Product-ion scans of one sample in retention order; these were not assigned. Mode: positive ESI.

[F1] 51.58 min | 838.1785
strong (>30%): 184.007 552.953
medium (5-30%): 86.074 103.131 142.119 356.136 386.732 422.044 424.889 426.395 426.928 438.821 441.881 452.215 468.894 469.206 471.876 482.880 483.895 509.870 510.484 510.877 524.903 525.833 526.681 534.038 553.344 554.075 565.022 583.281 584.843 586.244 652.850 774.956 788.765 820.109

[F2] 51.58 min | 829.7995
strong (>30%): 184.020 570.559
medium (5-30%): 95.122 225.137 523.192 523.527
weak (<5%): 84.957 185.106

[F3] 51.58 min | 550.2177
strong (>30%): 384.772 426.796 468.895
medium (5-30%): 222.092 239.086 240.028 241.117 301.021 356.737 510.873
weak (<5%): 221.048

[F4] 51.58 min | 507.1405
strong (>30%): 88.044 123.089 123.952 382.028 423.666 490.157
medium (5-30%): 72.908 80.980 89.059 97.938 121.973 238.788 243.941 281.123 317.265 353.430 353.816 354.231 355.958 367.884 381.059 382.458 383.888 395.767 411.999 424.000 444.414 448.256 465.667 466.162 471.290 473.126 479.705 480.105 488.302 491.215

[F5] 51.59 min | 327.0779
strong (>30%): 221.046 239.005
medium (5-30%): 72.914 91.088 98.943 225.013 227.037
weak (<5%): 56.984

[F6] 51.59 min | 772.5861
strong (>30%): 184.157
medium (5-30%): 149.057 221.050 225.007 238.949 295.037 299.120 369.112
weak (<5%): 86.036 125.155

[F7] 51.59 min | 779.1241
strong (>30%): 88.115 102.126 386.852 550.009 581.920
medium (5-30%): 353.778 358.004 381.800 414.452 428.826 430.004 443.499 443.870 471.782 485.721 495.066 502.887 512.670 513.704 514.185 516.553 517.013 517.845 528.595 545.723 556.035 567.772 586.152 595.070 597.374 608.804 623.265 627.482 642.924 719.035 737.919

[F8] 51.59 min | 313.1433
strong (>30%): 54.971 57.075 91.040 92.043 121.092 139.061 148.980 149.916 203.087
medium (5-30%): 68.981 71.091 88.099 92.978 100.116 102.101 105.035 107.067 111.121 133.018 147.092 150.910 158.978 163.179 167.053 173.090 185.142 187.054 223.022 224.888 225.189 226.091 226.929 227.274 240.966 257.018 296.891

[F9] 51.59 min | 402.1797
strong (>30%): 99.056 221.118 222.075 225.007 226.017 239.092 240.017 294.983 296.138 313.985
medium (5-30%): 73.071 74.016 90.999 100.071 129.015 149.037 149.942 156.959 166.958 168.017 171.048 185.060 222.892 227.035 228.042 299.123 300.065 313.175
weak (<5%): 385.161

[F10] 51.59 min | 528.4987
strong (>30%): 103.119 104.085 184.073
medium (5-30%): 506.515 511.334
weak (<5%): 85.943 403.844

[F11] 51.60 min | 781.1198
strong (>30%): 88.044 184.009 551.937
medium (5-30%): 89.019 102.040 200.884 249.109 328.085 413.723 440.796 454.539 467.914 476.412 482.941 485.082 509.945 510.396 513.616 518.903 519.457 524.869 552.471 557.233 560.827 576.261 583.968 584.300 587.942 598.427 601.341 673.129 677.136 680.468
weak (<5%): 399.853 539.028 550.666

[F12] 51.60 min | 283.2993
strong (>30%): 88.058 142.071
medium (5-30%): 54.906

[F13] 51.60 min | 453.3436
strong (>30%): 102.062 435.339
medium (5-30%): 71.037 95.077 133.069 171.136 209.114 210.194 226.276 239.762 336.286 365.008
weak (<5%): 271.049 349.161

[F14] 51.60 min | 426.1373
strong (>30%): 101.063 228.910 271.035 356.048 383.999
medium (5-30%): 57.086 71.055 74.002 83.920 141.968 246.776 248.931 264.110 289.146 339.282 348.722 349.331 355.019 356.419 367.725 369.418 370.033 384.789 395.061 398.075 408.182 409.207
weak (<5%): 175.162 267.002 284.090 288.362 360.802

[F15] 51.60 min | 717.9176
strong (>30%): 184.121 471.819 512.799 524.717 609.019
medium (5-30%): 88.061 357.799 384.747 385.962 401.023 424.849 428.917 429.795 432.827 469.794 470.967 486.030 495.076 511.870 513.915 516.916 525.052 527.758 529.000 538.696 545.800 553.078 554.062 566.751 567.067 577.392 581.873 594.906 618.251 659.057 677.480

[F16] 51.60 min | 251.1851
strong (>30%): 56.998 58.987 101.067 195.928 235.076
medium (5-30%): 54.967 57.930 59.891 84.916 88.073 89.022 99.072 107.958 120.048 121.088 149.188 150.096 150.966 154.043 161.198 162.903 173.143 179.121 181.085 190.928 192.032 206.065 210.206 219.019 224.039 234.078
weak (<5%): 93.991 107.019 110.140 113.127 140.004

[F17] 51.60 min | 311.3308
strong (>30%): 221.078 225.042 239.051
medium (5-30%): 56.938 73.050 91.045 227.037
weak (<5%): 68.956 97.005

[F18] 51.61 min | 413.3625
strong (>30%): 102.097 357.968
medium (5-30%): 56.999 58.977 70.979 85.078 87.105 88.074 101.036 111.026 119.099 121.119 128.890 145.160 147.134 171.049 189.119 225.096 241.128 327.817 349.077 353.100 356.049 371.687 385.802
weak (<5%): 108.940 229.097 242.987 267.210 273.312 290.325 301.360 359.346 359.740 386.214 395.264

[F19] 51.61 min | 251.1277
strong (>30%): 58.954
medium (5-30%): 56.926 95.028 98.971 120.094 149.011 153.049 232.933
weak (<5%): 104.931 109.058 195.148

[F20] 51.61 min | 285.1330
strong (>30%): 56.970 87.977 99.049 142.048 143.052 144.093 268.999
medium (5-30%): 54.898 62.913 66.984 69.054 71.061 80.986 89.028 90.036 95.077 97.037 107.092 108.967 123.103 124.952 149.061 169.046 197.133 206.999 213.063 225.162 266.868 271.033
weak (<5%): 117.025 121.013 145.119 160.899 167.008 175.206 201.163

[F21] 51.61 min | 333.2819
strong (>30%): 71.006 85.064 88.033 95.127 119.000 122.986 133.083 149.015 197.083 290.996
medium (5-30%): 54.944 56.952 88.973 97.000 98.960 100.998 105.031 121.026 137.075 150.031 151.063 163.072 165.053 177.056 179.094 183.111 189.112 193.049 203.095 217.196 229.108 245.169 259.220 273.031 315.186 318.262

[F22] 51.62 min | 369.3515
strong (>30%): 72.983 91.094 101.068 111.000 129.080 147.016 284.962
medium (5-30%): 54.988 56.989 71.040 83.029 148.987 151.081 167.030 268.900 299.042 301.037 355.134 357.777

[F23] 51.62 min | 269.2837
strong (>30%): 54.959 99.020
medium (5-30%): 56.956 69.010 81.005 83.075
weak (<5%): 70.978 97.046 111.030 213.057

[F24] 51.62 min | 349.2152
strong (>30%): 102.130
medium (5-30%): 56.993 147.044 148.992

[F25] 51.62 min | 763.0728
strong (>30%): 88.060 102.121
medium (5-30%): 146.019 184.091 277.085 284.072 286.285 286.767 300.172 355.091 411.270 430.729 509.885 514.721 538.055 566.946 736.323
weak (<5%): 107.900 185.122 186.178 227.217 367.045 382.813 385.789 418.891 430.024 476.346 510.585 520.680 551.734 558.801 717.880

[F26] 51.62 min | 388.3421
strong (>30%): 111.073 129.056 147.051
medium (5-30%): 57.019 71.016 72.968 88.085 91.061 100.997 224.917 226.086 226.970 228.065 241.084 241.887 285.037 355.027 388.342
weak (<5%): 74.936 150.910

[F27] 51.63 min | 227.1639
strong (>30%): 54.930 83.097
medium (5-30%): 72.963
weak (<5%): 69.012

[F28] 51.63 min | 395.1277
strong (>30%): 105.038 111.093 120.982 196.943 225.042 301.062
medium (5-30%): 57.013 59.006 83.003 84.866 87.035 88.096 88.974 98.985 102.037 123.139 162.969 191.039 239.250 269.043 275.156 284.749 295.334 308.987 316.772 317.297 322.117 331.305 335.347 335.839 353.074 354.680 356.973 367.344 377.197 378.380

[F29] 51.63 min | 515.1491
strong (>30%): 88.070
medium (5-30%): 120.908 384.652 388.696 399.748 421.111
weak (<5%): 102.070 402.950

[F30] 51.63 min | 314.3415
strong (>30%): 54.916 81.036 91.011 91.958 148.976 150.017 225.151
medium (5-30%): 56.952 99.052 225.990

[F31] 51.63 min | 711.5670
strong (>30%): 570.644
medium (5-30%): 95.090 102.069 533.491
weak (<5%): 423.123 446.503 465.505 499.129 556.616 571.289

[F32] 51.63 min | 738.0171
strong (>30%): 102.123
medium (5-30%): 74.107 103.081 384.795 427.905 469.800 511.879 526.978 553.934 558.917 585.916 595.843 623.281 720.387
weak (<5%): 357.752 463.195 484.650 543.880 620.796

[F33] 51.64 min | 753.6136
strong (>30%): 184.101 185.087
medium (5-30%): 186.013

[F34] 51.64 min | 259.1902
strong (>30%): 54.996 56.986 69.058 99.087 101.088 111.054 123.077 129.001 132.992 175.213 217.078 231.012 241.166
medium (5-30%): 57.998 58.929 66.911 78.927 83.044 85.000 93.033 94.965 104.957 107.126 119.084 134.900 143.105 146.993 148.954 159.111 161.077 171.049 172.167 189.127 202.013 213.125 242.066

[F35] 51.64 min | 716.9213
strong (>30%): 355.777 385.656 385.977 400.880 427.742 442.927 511.975 515.749 522.755 543.816 564.932 579.832 606.997
medium (5-30%): 356.839 383.825 384.717 385.047 401.775 425.780 426.871 428.132 441.975 469.908 483.810 484.835 500.968 510.860 516.064 523.083 526.827 535.256 536.922 537.708 544.122 579.255 698.544

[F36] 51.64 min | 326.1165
strong (>30%): 58.887 241.961
medium (5-30%): 56.942 70.969 84.997 88.029 89.026 117.036 121.125 183.205 284.027
weak (<5%): 94.891 164.912 227.925

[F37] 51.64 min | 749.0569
strong (>30%): 88.063
medium (5-30%): 102.089 107.078 120.958 249.955 398.913 427.199 510.510 545.895 619.871 706.598 721.355
weak (<5%): 314.981 399.242 458.992 494.588 525.116 530.906 591.423

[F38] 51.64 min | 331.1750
strong (>30%): 99.074
medium (5-30%): 57.067 69.034 71.017 83.102 84.906 91.092 95.045 97.043 108.068 109.071 117.122 123.077 149.025 175.005 177.119 228.970 242.025 271.017 313.310
weak (<5%): 54.901 92.118 161.005 222.983

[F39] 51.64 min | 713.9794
strong (>30%): 354.959 382.935 424.867 466.902 508.894 512.935 562.917 576.911
medium (5-30%): 88.122 120.996 355.844 356.917 397.684 398.073 398.675 423.891 424.480 428.478 439.698 477.869 481.736 482.080 492.058 509.345 519.870 524.204 524.700 540.898 545.862 551.142 551.905 555.619 583.752 590.023 604.059 695.836

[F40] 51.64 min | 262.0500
strong (>30%): 98.930 177.941
medium (5-30%): 72.069 109.013 115.010 120.084 121.135 131.979 132.936 134.920 141.875 149.056 158.956 160.087 172.987 174.045 189.832 199.195 206.260 209.055 217.932 220.170 244.071
weak (<5%): 113.985 124.124 147.978 200.132 203.025 213.985 233.985

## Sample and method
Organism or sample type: Homo sapiens
Mass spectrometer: Orbitrap Eclipse
Preparation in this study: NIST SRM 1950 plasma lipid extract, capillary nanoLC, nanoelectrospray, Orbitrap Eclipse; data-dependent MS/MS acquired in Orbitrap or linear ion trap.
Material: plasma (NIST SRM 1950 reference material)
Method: MS/MS in quadrupole linear ion trap
Data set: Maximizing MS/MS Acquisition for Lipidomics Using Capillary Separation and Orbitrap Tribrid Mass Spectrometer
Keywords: lipidomics, nanoLC, tribrid instrument
